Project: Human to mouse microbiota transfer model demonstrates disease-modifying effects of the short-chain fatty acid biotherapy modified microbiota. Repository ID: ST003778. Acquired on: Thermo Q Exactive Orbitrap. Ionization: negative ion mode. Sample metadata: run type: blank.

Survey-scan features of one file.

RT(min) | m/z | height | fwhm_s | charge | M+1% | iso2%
0.12 | 180.9576 | 5.3e4 | 6 | - | - | -
0.14 | 99.0197 | 4.7e4 | 6 | - | - | -
0.15 | 257.2391 | 6.3e4 | 12 | - | - | -
0.20 | 132.0563 | 1.6e5 | 5 | - | - | -
0.20 | 163.0617 | 1.0e5 | 15 | - | - | -
0.20 | 123.0561 | 8.2e4 | 9 | - | - | -
0.20 | 164.0349 | 5.7e4 | 18 | - | - | -
0.23 | 311.8922 | 6.2e4 | 10 | - | - | -
0.24 | 136.0515 | 6.3e4 | 8 | - | - | -
0.26 | 138.9873 | 4.9e4 | 6 | - | - | -
0.27 | 91.0218 | 5.6e4 | 40 | - | - | -
0.29 | 329.8830 | 5.9e4 | 15 | - | - | -
0.29 | 143.0347 | 5.4e4 | 7 | - | - | -
0.32 | 124.0013 | 4.0e4 | 12 | - | - | -
0.34 | 250.0362 | 8.0e4 | 12 | - | - | -
0.35 | 185.1052 | 7.2e4 | 26 | - | - | -
0.37 | 171.0662 | 6.0e4 | 14 | - | - | -
0.37 | 165.0189 | 5.6e4 | 8 | - | - | -
0.38 | 134.8651 | 9.1e4 | 48 | - | - | -
0.38 | 401.8708 | 7.8e4 | 19 | - | - | -
0.38 | 132.0563 | 7.0e4 | 13 | - | - | -
0.38 | 562.7971 | 6.4e4 | 7 | - | - | -
0.38 | 238.9126 | 6.3e4 | 9 | - | - | -
0.40 | 417.9738 | 5.9e4 | 6 | - | - | -
0.40 | 534.2550 | 5.7e4 | 18 | - | - | -
0.40 | 144.9704 | 5.5e4 | 16 | - | - | -
0.41 | 355.8724 | 7.2e4 | 26 | - | - | -
0.41 | 101.0241 | 6.4e4 | 4 | - | - | -
0.44 | 679.5009 | 7.1e4 | 5 | - | - | -
0.44 | 214.8324 | 6.8e4 | 23 | - | - | -
0.46 | 490.3061 | 8.2e4 | 6 | - | - | -
0.48 | 163.0618 | 8.3e4 | 4 | - | - | -
0.48 | 344.8768 | 7.4e4 | 27 | - | - | -
0.48 | 344.8521 | 7.3e4 | 13 | - | - | -
0.48 | 185.9630 | 7.0e4 | 11 | - | - | -
0.48 | 222.9240 | 6.5e4 | 6 | - | - | -
0.48 | 432.8149 | 5.9e4 | 7 | - | - | -
0.48 | 485.8443 | 4.7e4 | 9 | - | - | -
0.49 | 161.0453 | 6.8e4 | 37 | - | - | -
0.49 | 131.0352 | 6.3e4 | 11 | - | - | -
